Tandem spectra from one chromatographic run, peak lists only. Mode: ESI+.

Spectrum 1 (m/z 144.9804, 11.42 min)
112.9511 : 4
121.9431 : 4
121.9637 : 100
122.9672 : 3
123.9620 : 14
131.9582 : 11
133.9583 : 2
144.9810 : 28

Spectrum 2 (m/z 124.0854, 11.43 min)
83.0589 : 3
101.9386 : 4
124.0848 : 100

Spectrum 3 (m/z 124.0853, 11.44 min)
116.9724 : 3
124.0858 : 100

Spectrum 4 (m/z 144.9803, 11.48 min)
103.9945 : 4
115.9469 : 5
117.9781 : 4
121.9650 : 100
122.9695 : 2
123.9606 : 10
131.9599 : 32
144.9802 : 33

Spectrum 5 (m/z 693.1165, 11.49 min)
149.0573 : 11
211.9490 : 11
225.0238 : 6
241.0898 : 6
264.1878 : 12
309.0681 : 8
310.3029 : 8
347.9578 : 5
367.7914 : 8
414.2742 : 6
492.9821 : 5
559.4026 : 6
563.4036 : 7
656.1311 : 8
676.5995 : 8
689.5225 : 7
690.9998 : 6
693.1172 : 100

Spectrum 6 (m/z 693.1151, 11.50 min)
113.0782 : 7
140.0687 : 8
187.0726 : 6
200.8600 : 5
256.9214 : 4
294.1796 : 4
355.1198 : 7
413.2668 : 6
475.0140 : 4
496.9878 : 7
639.0564 : 5
645.0523 : 5
647.7754 : 4
653.1545 : 4
664.8802 : 4
682.9746 : 4
691.4650 : 4
693.1144 : 100

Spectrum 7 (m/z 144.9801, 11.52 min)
121.9642 : 100
123.9643 : 3
131.9592 : 13
141.9557 : 3
144.9796 : 27

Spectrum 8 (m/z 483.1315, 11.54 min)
168.0501 : 2
209.0399 : 3
223.0679 : 3
227.0437 : 2
252.9596 : 3
281.2487 : 2
282.0571 : 4
283.0320 : 3
285.0134 : 5
297.0876 : 2
299.0623 : 5
301.0548 : 4
356.0633 : 3
357.0654 : 7
373.1074 : 4
374.0646 : 2
413.2746 : 4
483.1338 : 100

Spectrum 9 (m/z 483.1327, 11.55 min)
194.0126 : 3
224.9299 : 3
225.0653 : 3
227.0260 : 4
240.1119 : 3
241.0878 : 4
242.0984 : 3
297.0796 : 4
301.0576 : 5
313.2617 : 4
358.0669 : 4
373.0967 : 4
379.0430 : 4
383.2585 : 3
389.8209 : 3
414.2723 : 5
430.2621 : 4
483.1328 : 100

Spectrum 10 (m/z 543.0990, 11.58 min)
133.0842 : 6
140.0751 : 6
154.1329 : 7
159.1371 : 10
164.9297 : 6
185.0033 : 7
225.0403 : 12
261.0143 : 9
279.0955 : 7
289.2144 : 6
300.0644 : 20
372.1723 : 9
429.2750 : 11
460.6844 : 12
462.4846 : 8
487.4214 : 10
541.3232 : 6
543.1011 : 100

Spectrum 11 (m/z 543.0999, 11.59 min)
81.0307 : 5
87.9741 : 9
152.0053 : 11
198.2202 : 6
208.0294 : 7
224.0599 : 10
225.0588 : 5
226.0519 : 5
227.0372 : 10
285.0130 : 8
384.0443 : 9
451.7234 : 5
465.7073 : 7
483.9837 : 9
506.1282 : 4
513.7507 : 4
541.5719 : 5
543.0973 : 100

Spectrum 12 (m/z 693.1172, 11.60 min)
75.0207 : 10
87.9648 : 11
124.0764 : 10
146.9538 : 14
167.0524 : 10
168.8891 : 12
209.0023 : 10
225.0614 : 11
226.0521 : 15
227.0432 : 17
254.0498 : 10
277.0637 : 9
285.0228 : 17
300.0374 : 9
309.1473 : 11
329.1009 : 10
546.0792 : 11
693.1095 : 100

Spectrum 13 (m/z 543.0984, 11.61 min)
139.1468 : 16
184.2082 : 10
226.0445 : 13
227.0498 : 11
228.0238 : 8
229.0030 : 11
250.9810 : 8
281.0552 : 9
398.7892 : 9
412.9461 : 10
420.8666 : 9
429.2828 : 8
456.8255 : 10
485.4062 : 12
540.1888 : 10
541.3869 : 9
541.4348 : 9
543.1013 : 100

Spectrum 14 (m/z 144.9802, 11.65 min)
103.9507 : 2
120.9546 : 5
121.9646 : 100
123.9615 : 24
131.9607 : 14
133.9587 : 3
144.9820 : 25

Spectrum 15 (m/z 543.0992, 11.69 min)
140.0725 : 5
147.0584 : 4
149.0382 : 5
168.0428 : 4
190.9111 : 4
223.0703 : 9
226.0320 : 5
228.0256 : 6
235.0692 : 5
299.0563 : 6
300.0746 : 4
342.7588 : 5
344.9680 : 5
421.0196 : 5
481.6892 : 5
506.3585 : 4
540.4545 : 5
543.1010 : 100

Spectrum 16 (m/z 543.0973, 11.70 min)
87.9761 : 6
162.9817 : 5
225.0571 : 6
243.0538 : 7
298.0894 : 5
300.0770 : 5
301.0677 : 8
307.2000 : 8
409.0094 : 8
418.9949 : 7
423.8398 : 5
448.8967 : 7
481.9159 : 7
505.1075 : 5
524.1296 : 6
540.3942 : 5
541.4399 : 6
543.0988 : 100

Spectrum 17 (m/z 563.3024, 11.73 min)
101.0675 : 6
226.9492 : 6
286.1218 : 5
404.1963 : 7
405.2068 : 7
420.2213 : 11
431.2236 : 5
433.2075 : 7
434.2375 : 13
435.2548 : 12
447.2145 : 26
448.2300 : 7
448.2797 : 7
520.2471 : 5
535.2928 : 9
535.3184 : 8
536.3101 : 5
563.3019 : 100

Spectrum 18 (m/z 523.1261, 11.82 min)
90.9748 : 6
99.0785 : 14
195.9661 : 7
198.8578 : 11
273.1355 : 10
285.0116 : 18
299.0612 : 8
300.0664 : 9
367.1538 : 5
401.1738 : 7
521.3123 : 7
521.3780 : 9
521.5883 : 9
523.1299 : 100

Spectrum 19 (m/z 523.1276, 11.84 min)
184.9741 : 1
190.9025 : 2
251.1573 : 1
289.9249 : 1
295.0445 : 1
348.2287 : 1
350.8003 : 1
351.2422 : 1
364.3233 : 1
432.0921 : 2
493.1281 : 1
500.9582 : 2
504.1418 : 1
507.3994 : 1
511.8893 : 1
519.4012 : 1
521.3099 : 1
523.1265 : 100

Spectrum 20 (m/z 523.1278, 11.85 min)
87.0757 : 3
168.0368 : 7
184.8893 : 5
223.0626 : 2
227.0237 : 2
297.0831 : 2
299.0672 : 3
302.0592 : 2
353.2272 : 2
385.1505 : 2
387.9041 : 2
417.0299 : 2
436.0230 : 2
488.1037 : 3
504.1095 : 2
506.4727 : 2
521.4844 : 2
523.1271 : 100

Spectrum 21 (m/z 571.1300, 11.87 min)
174.1649 : 1
175.1236 : 1
214.1613 : 1
257.1158 : 1
299.0675 : 1
300.0583 : 1
301.0695 : 1
343.0114 : 1
346.9713 : 1
369.8296 : 1
465.7370 : 1
505.1137 : 2
506.0992 : 1
543.1043 : 4
544.0948 : 2
546.0911 : 1
557.4972 : 1
571.1306 : 100

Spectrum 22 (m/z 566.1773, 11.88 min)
149.0434 : 86
239.1050 : 24
266.9973 : 31
281.0513 : 57
283.0127 : 36
284.8148 : 22
299.0618 : 100
300.0636 : 78
344.9726 : 30
400.9798 : 24
415.0339 : 34
416.0535 : 37
503.0767 : 36
503.1120 : 74
504.1057 : 60
505.1068 : 75
543.0940 : 53
564.2827 : 23

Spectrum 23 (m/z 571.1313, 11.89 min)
81.0314 : 1
117.0925 : 1
147.0717 : 1
173.1496 : 2
185.1320 : 1
190.0979 : 1
284.8050 : 1
299.0582 : 1
300.0637 : 1
301.0492 : 2
359.2617 : 1
365.9137 : 1
505.1081 : 2
506.1076 : 2
543.1074 : 5
544.0977 : 2
545.0945 : 1
571.1293 : 100

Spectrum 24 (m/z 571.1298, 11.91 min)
101.0949 : 4
159.1273 : 4
241.0922 : 3
273.1729 : 4
284.8069 : 6
299.0654 : 4
324.7977 : 3
387.2220 : 3
424.7329 : 6
467.8536 : 3
485.3427 : 4
489.4767 : 3
505.0938 : 6
525.8781 : 3
543.0826 : 6
544.1092 : 4
568.2421 : 3
571.1313 : 100

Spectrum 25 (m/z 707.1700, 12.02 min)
224.0613 : 2
248.9833 : 2
268.0005 : 1
281.0467 : 2
285.0103 : 2
286.0072 : 2
299.0548 : 3
300.0705 : 2
355.0669 : 2
357.0694 : 2
361.0221 : 2
372.0983 : 3
373.1041 : 4
429.0852 : 2
431.0725 : 2
447.1196 : 3
645.4620 : 2
707.1658 : 100

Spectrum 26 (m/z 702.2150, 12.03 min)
194.9951 : 22
223.0613 : 63
225.0448 : 43
226.0461 : 22
281.0525 : 27
285.0066 : 57
299.0616 : 67
355.0653 : 58
356.0746 : 27
359.0262 : 24
371.0993 : 100
372.0989 : 23
373.0943 : 56
429.0937 : 31
430.0860 : 27
445.1201 : 38
446.1244 : 43
447.1146 : 28

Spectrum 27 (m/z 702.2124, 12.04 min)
167.0523 : 18
207.0319 : 25
223.0633 : 40
225.0415 : 37
266.9980 : 24
281.0484 : 19
285.0091 : 50
297.0809 : 19
299.0607 : 100
300.0629 : 30
355.0697 : 83
359.0232 : 27
371.1017 : 60
372.0984 : 27
373.0963 : 16
429.0907 : 22
445.1147 : 29
446.1209 : 26

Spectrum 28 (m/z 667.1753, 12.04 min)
149.0407 : 35
167.0544 : 25
225.0367 : 37
226.0430 : 21
239.0940 : 23
240.0906 : 24
285.0103 : 38
299.0614 : 42
341.0139 : 18
342.0162 : 22
355.0721 : 46
356.0721 : 16
359.0257 : 98
360.0297 : 26
418.9935 : 23
429.0874 : 100
430.0881 : 91
431.0845 : 39

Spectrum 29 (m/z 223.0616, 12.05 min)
90.9754 : 22
119.9470 : 33
178.9556 : 30
181.0674 : 16
187.9652 : 20
191.0023 : 16
200.9695 : 56
207.0302 : 97
209.0092 : 100
213.0022 : 19
223.0576 : 94

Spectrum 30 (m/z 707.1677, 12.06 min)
223.0596 : 4
224.0631 : 2
225.0420 : 2
285.0075 : 2
299.0648 : 3
301.0599 : 2
355.0655 : 3
356.0665 : 2
357.0660 : 2
359.0255 : 2
371.0987 : 4
372.1014 : 3
373.0996 : 4
374.0963 : 1
431.0842 : 2
446.1186 : 1
447.1179 : 2
707.1664 : 100

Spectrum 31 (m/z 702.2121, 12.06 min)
207.0303 : 21
209.0070 : 22
223.0625 : 46
225.0430 : 77
281.0492 : 34
285.0086 : 49
297.0835 : 19
299.0594 : 79
300.0591 : 23
341.0171 : 22
355.0702 : 100
356.0693 : 43
359.0265 : 36
371.0998 : 81
372.0969 : 33
429.0851 : 27
445.1150 : 28
446.1211 : 20

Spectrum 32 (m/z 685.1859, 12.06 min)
167.0546 : 36
223.0590 : 57
225.0416 : 59
227.0208 : 32
267.0039 : 32
281.0541 : 42
285.0131 : 95
299.0580 : 71
355.0676 : 100
356.0688 : 75
359.0242 : 100
360.0237 : 33
371.1010 : 84
372.1007 : 32
429.0890 : 78
430.0859 : 45
445.1174 : 51
446.1216 : 32

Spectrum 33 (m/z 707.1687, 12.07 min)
223.0671 : 1
225.0410 : 2
281.0446 : 1
285.0079 : 1
298.0875 : 1
299.0604 : 1
300.0601 : 1
341.0215 : 1
355.0750 : 2
357.0670 : 3
371.0989 : 1
372.1074 : 2
373.0974 : 3
431.0901 : 2
445.1602 : 1
446.1191 : 1
447.1184 : 2
707.1693 : 100

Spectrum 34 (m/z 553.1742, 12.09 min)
196.8835 : 2
215.9971 : 5
226.0479 : 2
310.8655 : 2
342.7633 : 2
375.2175 : 2
383.1590 : 2
446.7754 : 2
456.9382 : 2
505.0066 : 2
509.2991 : 2
516.0533 : 2
523.7835 : 2
550.2206 : 2
550.4905 : 2
550.6257 : 3
551.6411 : 2
553.1737 : 100

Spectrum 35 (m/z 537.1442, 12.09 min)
163.9024 : 6
221.8681 : 6
223.0594 : 7
226.0467 : 6
227.0349 : 5
229.0322 : 9
232.9945 : 6
299.0690 : 10
302.0705 : 10
373.0903 : 4
466.7208 : 7
483.0056 : 10
535.3792 : 10
537.1381 : 100

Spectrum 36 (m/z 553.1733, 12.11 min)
89.0583 : 2
151.0124 : 2
227.0404 : 3
229.0399 : 3
284.8280 : 2
292.1244 : 3
294.1415 : 2
359.8714 : 2
369.9126 : 1
404.1863 : 2
416.9719 : 2
423.8514 : 2
469.7434 : 2
507.7223 : 2
533.3483 : 2
550.6376 : 9
551.6313 : 6
553.1745 : 100

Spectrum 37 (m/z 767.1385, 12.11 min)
150.0415 : 8
212.9290 : 11
221.9896 : 8
257.2477 : 7
284.8095 : 7
301.0646 : 10
314.9269 : 8
359.0302 : 7
379.8418 : 7
394.8060 : 8
416.0360 : 7
433.1859 : 7
472.7357 : 8
473.0879 : 8
565.7405 : 7
583.1403 : 8
661.4427 : 8
767.1326 : 100

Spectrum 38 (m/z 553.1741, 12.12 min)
133.9777 : 5
184.8927 : 6
209.0118 : 4
227.0865 : 5
254.0065 : 5
282.2493 : 5
303.8340 : 6
360.9395 : 5
365.0092 : 6
385.0229 : 6
394.7578 : 7
423.1660 : 5
429.0900 : 5
444.1482 : 4
516.1827 : 7
529.0233 : 5
550.6075 : 7
553.1725 : 100

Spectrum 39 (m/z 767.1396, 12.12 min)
144.9864 : 4
149.0481 : 6
209.0192 : 5
215.9858 : 5
226.0445 : 7
300.0727 : 6
301.0848 : 4
415.0356 : 5
433.0564 : 5
474.7163 : 5
529.0488 : 4
565.0232 : 5
707.1627 : 4
708.1410 : 6
763.5338 : 4
765.0231 : 4
765.5021 : 8
767.1360 : 100

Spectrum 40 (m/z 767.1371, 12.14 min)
80.9460 : 3
117.0922 : 3
153.0231 : 4
223.0624 : 5
224.0631 : 3
230.9997 : 3
297.0943 : 3
313.0739 : 3
421.0019 : 5
447.0410 : 5
477.0630 : 3
491.0972 : 3
634.5446 : 3
673.4031 : 3
707.1724 : 4
722.2582 : 3
728.1092 : 3
767.1364 : 100

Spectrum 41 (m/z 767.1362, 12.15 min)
117.0918 : 5
179.9413 : 10
285.8996 : 8
349.3633 : 5
368.7566 : 5
419.9769 : 8
542.7010 : 7
566.0750 : 7
568.1870 : 6
580.1354 : 8
638.1134 : 5
641.4489 : 7
680.9739 : 5
707.1756 : 7
764.1899 : 5
764.5206 : 9
765.1755 : 6
767.1385 : 100

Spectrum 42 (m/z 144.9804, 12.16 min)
121.9646 : 100
123.9621 : 8
131.9605 : 20
144.9813 : 24

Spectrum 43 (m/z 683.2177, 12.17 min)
99.0773 : 8
109.1070 : 8
133.0140 : 6
166.1277 : 5
195.1452 : 9
221.0836 : 7
225.0430 : 6
261.0716 : 7
266.9960 : 6
285.0150 : 5
300.0887 : 7
353.9363 : 5
359.0537 : 8
368.7792 : 6
371.0531 : 7
679.4868 : 5
680.5529 : 5
683.2266 : 100

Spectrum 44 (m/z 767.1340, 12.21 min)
178.9619 : 5
189.1228 : 4
285.0091 : 9
299.0782 : 5
301.0762 : 5
435.2886 : 4
477.0038 : 7
529.1896 : 4
563.0691 : 5
580.1226 : 6
637.7479 : 5
753.4879 : 4
755.0470 : 4
763.5223 : 6
764.2023 : 4
765.2139 : 5
765.5002 : 4
767.1348 : 100

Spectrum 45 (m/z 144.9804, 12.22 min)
121.9648 : 100
123.9635 : 13
131.9618 : 22
133.9536 : 7
144.9793 : 37

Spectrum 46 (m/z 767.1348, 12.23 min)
214.0011 : 4
222.0736 : 5
228.9895 : 6
282.0450 : 4
295.0860 : 7
299.0545 : 4
350.2570 : 4
403.9644 : 4
453.3591 : 5
592.1311 : 4
621.4159 : 5
759.6954 : 4
764.2394 : 5
764.5150 : 4
765.0220 : 4
765.1628 : 5
765.4207 : 4
767.1379 : 100

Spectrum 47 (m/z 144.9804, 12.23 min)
121.9641 : 100
122.9591 : 3
123.9630 : 18
131.9603 : 39
133.9589 : 3
144.9796 : 30

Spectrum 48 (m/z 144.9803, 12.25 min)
121.9640 : 100
122.9650 : 4
123.9613 : 15
131.9594 : 34
133.9601 : 4
144.9795 : 33

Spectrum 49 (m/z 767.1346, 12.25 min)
118.9683 : 5
200.9917 : 6
208.9129 : 7
216.0005 : 5
273.1831 : 5
279.9576 : 5
362.7816 : 4
477.8398 : 5
486.1512 : 7
497.7726 : 5
514.9659 : 5
579.1061 : 4
603.3781 : 6
763.5441 : 6
763.6039 : 5
764.5133 : 7
765.5254 : 5
767.1310 : 100

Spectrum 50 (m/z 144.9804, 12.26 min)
121.9643 : 100
123.9631 : 7
131.9316 : 3
131.9601 : 13
144.9794 : 18

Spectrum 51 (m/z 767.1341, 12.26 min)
157.0978 : 5
255.1571 : 5
271.9759 : 5
285.0117 : 5
415.0214 : 4
430.8569 : 5
443.8023 : 5
478.8154 : 4
509.7466 : 4
560.9810 : 4
565.0732 : 4
595.1780 : 4
640.9292 : 5
650.9488 : 4
677.5952 : 4
730.1349 : 5
764.3500 : 4
767.1378 : 100

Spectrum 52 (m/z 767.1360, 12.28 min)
173.9889 : 7
190.9967 : 7
296.8865 : 6
317.1381 : 7
318.8468 : 7
364.1066 : 6
371.0953 : 8
385.2069 : 7
403.8351 : 7
416.0180 : 7
425.2770 : 8
569.9144 : 6
592.8754 : 8
639.0014 : 7
706.4225 : 6
763.2857 : 6
764.5034 : 9
767.1346 : 100

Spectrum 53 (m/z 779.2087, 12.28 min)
149.0452 : 16
199.1392 : 14
207.0500 : 12
224.0576 : 12
225.0464 : 14
226.0481 : 13
242.9408 : 13
267.9944 : 15
299.0605 : 14
342.0285 : 13
356.0668 : 15
357.0739 : 29
359.0222 : 15
372.0986 : 15
373.1064 : 34
431.0887 : 17
551.0950 : 16
779.1999 : 100

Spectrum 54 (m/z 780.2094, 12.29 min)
159.1147 : 11
173.0077 : 10
225.0492 : 8
269.0060 : 7
285.0193 : 7
299.0624 : 10
300.0642 : 9
301.0521 : 12
355.0772 : 7
357.0674 : 9
358.0666 : 8
360.0202 : 8
371.0982 : 8
372.0996 : 21
373.0933 : 13
447.1168 : 10
651.4533 : 11
780.2063 : 100

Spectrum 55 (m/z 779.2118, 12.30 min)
157.0995 : 5
299.0729 : 10
300.0618 : 9
301.0591 : 9
355.0582 : 6
356.0695 : 7
357.0684 : 8
359.0257 : 8
360.0349 : 9
371.0971 : 16
372.1037 : 15
373.1063 : 13
374.0917 : 7
446.1115 : 10
447.1144 : 6
448.1277 : 7
776.4420 : 9
779.2109 : 100

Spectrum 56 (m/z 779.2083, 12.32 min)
267.0034 : 9
285.0151 : 6
296.8972 : 6
297.0833 : 6
299.0585 : 6
301.0623 : 12
355.0611 : 11
356.0711 : 6
357.0622 : 9
371.0981 : 17
372.1028 : 8
373.0949 : 7
430.0823 : 6
445.1200 : 11
447.1245 : 8
775.3492 : 5
777.4493 : 7
779.2104 : 100

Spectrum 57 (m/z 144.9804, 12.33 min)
121.9635 : 100
123.9640 : 4
131.9592 : 19
133.9558 : 3
144.9804 : 34

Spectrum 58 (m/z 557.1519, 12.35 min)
90.9709 : 3
208.0387 : 3
223.0634 : 3
225.0378 : 3
226.0439 : 3
269.0024 : 5
284.9949 : 4
288.0028 : 3
299.0906 : 3
300.8955 : 3
301.0647 : 3
355.0625 : 3
372.1070 : 3
373.1025 : 7
399.0428 : 3
509.7350 : 3
554.2228 : 3
557.1516 : 100

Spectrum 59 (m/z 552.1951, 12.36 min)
209.0112 : 27
223.0593 : 53
224.0710 : 16
225.0384 : 43
266.9977 : 32
281.0541 : 32
283.0313 : 27
285.0067 : 41
297.0791 : 28
299.0612 : 25
355.0646 : 23
356.0756 : 30
360.0410 : 15
371.1019 : 100
372.0979 : 35
373.1008 : 16
446.1164 : 19
550.6179 : 18

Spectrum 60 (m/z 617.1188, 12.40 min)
207.0336 : 5
223.0630 : 7
224.0636 : 8
225.0395 : 13
225.0606 : 7
227.0167 : 4
227.0378 : 4
281.0486 : 3
282.0541 : 3
283.0432 : 3
286.9958 : 5
297.0783 : 4
299.0680 : 11
300.0631 : 10
301.0567 : 10
356.0702 : 4
357.0623 : 5
617.1171 : 100

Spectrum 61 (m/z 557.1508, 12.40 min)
162.0136 : 10
173.9884 : 9
209.0261 : 10
225.0485 : 12
241.0874 : 10
269.0771 : 7
278.2194 : 6
281.0342 : 9
300.0692 : 6
343.8603 : 10
357.0595 : 18
359.0218 : 9
363.0199 : 11
389.0714 : 9
423.7692 : 12
431.0867 : 13
531.7758 : 6
557.1525 : 100

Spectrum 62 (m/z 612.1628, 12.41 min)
190.9971 : 13
207.0353 : 16
223.0637 : 84
225.0419 : 36
226.0648 : 11
227.0466 : 12
281.0533 : 29
283.0334 : 17
285.0081 : 28
297.0830 : 56
298.0840 : 15
299.0587 : 100
300.0603 : 45
301.0738 : 13
355.0663 : 66
356.0719 : 36
357.0677 : 17
371.0958 : 25

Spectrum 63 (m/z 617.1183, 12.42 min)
184.8922 : 2
223.0617 : 3
224.0591 : 2
225.0430 : 3
225.0573 : 3
226.0420 : 4
227.0434 : 2
281.0468 : 3
297.0759 : 3
299.0599 : 6
300.0616 : 3
301.0592 : 4
355.0656 : 4
356.0703 : 2
357.0690 : 3
373.0882 : 2
375.0760 : 1
617.1166 : 100

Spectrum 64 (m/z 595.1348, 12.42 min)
207.0327 : 16
209.0099 : 15
223.0627 : 35
225.0398 : 32
226.0409 : 14
267.0089 : 14
281.0532 : 22
283.0427 : 9
285.0050 : 17
297.0803 : 18
298.0726 : 9
299.0599 : 100
300.0634 : 45
301.0667 : 15
355.0689 : 42
356.0712 : 19
357.0686 : 10
487.1908 : 15

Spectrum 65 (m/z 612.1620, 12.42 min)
190.9853 : 15
207.0307 : 17
209.0111 : 14
223.0651 : 51
225.0407 : 83
265.0177 : 14
267.0000 : 19
281.0479 : 29
282.0555 : 15
285.0053 : 17
297.0826 : 76
298.0785 : 21
299.0593 : 100
300.0594 : 27
301.0567 : 14
355.0675 : 89
356.0676 : 22
371.1012 : 13

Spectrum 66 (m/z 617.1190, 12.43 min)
223.0620 : 4
225.0479 : 2
227.0402 : 2
279.9893 : 1
283.0426 : 2
297.0796 : 5
298.0797 : 3
299.0741 : 3
300.0587 : 2
301.0616 : 4
355.0667 : 4
356.0634 : 2
357.0671 : 2
358.0635 : 1
372.0851 : 2
374.0980 : 2
614.1479 : 1
617.1195 : 100

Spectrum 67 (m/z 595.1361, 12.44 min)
83.0746 : 6
209.0067 : 7
223.0610 : 44
225.0487 : 27
227.0171 : 6
267.9902 : 7
281.0498 : 21
282.0154 : 6
282.0563 : 8
283.0240 : 7
285.0114 : 18
297.0858 : 25
299.0609 : 100
300.0614 : 23
301.0600 : 17
355.0692 : 43
356.0668 : 24
358.0736 : 7

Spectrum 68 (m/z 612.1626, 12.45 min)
207.0318 : 23
209.0098 : 10
223.0642 : 32
225.0423 : 100
226.0414 : 19
266.0205 : 10
281.0500 : 16
284.0266 : 13
285.0109 : 32
287.0074 : 12
297.0857 : 25
299.0588 : 67
300.0569 : 30
301.0610 : 21
355.0681 : 69
356.0721 : 16
357.0697 : 11
371.0973 : 15

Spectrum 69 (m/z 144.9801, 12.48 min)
121.9643 : 100
123.9626 : 15
131.9594 : 14
133.9584 : 3
144.9790 : 23

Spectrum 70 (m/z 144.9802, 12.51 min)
121.9647 : 100
123.9647 : 5
131.9602 : 15
133.9575 : 5
144.9812 : 24

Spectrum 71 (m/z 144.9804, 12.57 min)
121.9641 : 100
123.9619 : 8
131.9603 : 18
144.9808 : 26

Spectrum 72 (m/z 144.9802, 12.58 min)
121.9644 : 100
123.9628 : 10
131.9594 : 17
144.9802 : 24

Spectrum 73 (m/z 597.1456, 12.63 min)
125.0965 : 1
167.0705 : 1
223.0619 : 2
225.0404 : 1
227.0477 : 1
281.1346 : 1
283.0379 : 1
286.0247 : 1
297.0740 : 1
299.0589 : 3
334.8308 : 1
341.0190 : 1
346.9821 : 1
355.0605 : 1
388.9283 : 1
561.1336 : 1
577.1646 : 2
597.1454 : 100

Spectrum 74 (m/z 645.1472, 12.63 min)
239.0964 : 10
240.1008 : 5
241.0961 : 5
266.9918 : 7
269.9770 : 7
283.0280 : 5
299.0661 : 7
326.9665 : 5
355.0662 : 7
356.0710 : 11
357.0666 : 17
415.0461 : 6
417.0360 : 5
472.8677 : 5
579.1328 : 7
617.1193 : 22
619.1301 : 7
645.1490 : 100

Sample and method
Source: Citrus sinensis
MS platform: maXis 4G
Preparation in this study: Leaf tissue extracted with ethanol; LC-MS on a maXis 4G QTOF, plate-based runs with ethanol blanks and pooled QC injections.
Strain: Valencia orange
Material: leaf
Extract: ethanol
Project: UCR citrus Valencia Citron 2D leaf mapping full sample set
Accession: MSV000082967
